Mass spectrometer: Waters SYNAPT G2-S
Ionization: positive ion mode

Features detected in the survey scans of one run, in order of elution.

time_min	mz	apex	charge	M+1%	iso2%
14.02	903.592	1.7e3	-	-	-
14.06	801.583	3.8e3	-	-	-
14.06	827.560	3.6e3	-	-	-
14.06	747.533	3.5e3	-	-	-
14.06	587.464	3.2e3	-	-	-
14.06	832.556	3.1e3	-	-	-
14.06	792.563	2.9e3	1	76	77
14.06	757.519	2.6e3	-	-	-
14.06	521.345	2.5e3	-	-	-
14.06	895.660	2.2e3	-	-	-
14.06	483.366	2.2e3	-	-	-
14.06	824.577	2.1e3	-	-	-
14.06	783.535	2.1e3	-	-	-
14.06	745.556	2.0e3	-	-	-
14.06	586.589	1.8e3	-	-	-
14.06	937.665	1.6e3	-	-	-
14.06	765.529	1.5e3	-	-	-
14.10	385.341	1.3e4	1	21	-
14.10	976.707	4.2e3	-	-	-
14.10	845.540	3.5e3	-	-	-
14.10	691.512	2.9e3	-	-	-
14.10	775.517	2.7e3	-	-	-
14.10	859.533	2.7e3	-	-	-
14.10	796.586	2.7e3	-	-	-
14.10	763.567	2.7e3	-	-	-
14.10	659.485	2.6e3	-	-	-
14.10	645.596	2.6e3	-	-	-
14.10	785.550	2.6e3	-	-	-
14.10	1003.648	2.6e3	-	-	-
14.10	637.465	2.4e3	-	-	-
14.10	875.579	2.2e3	-	-	-
14.10	728.524	2.1e3	-	-	-
14.10	854.587	2.1e3	-	-	-
14.10	825.617	2.1e3	-	-	-
14.10	755.575	2.1e3	-	-	-
14.10	533.416	2.0e3	-	-	-
14.10	816.600	1.9e3	-	-	-
14.10	855.631	1.9e3	-	-	-
14.10	877.574	1.7e3	-	-	-
14.10	707.504	1.7e3	-	-	-
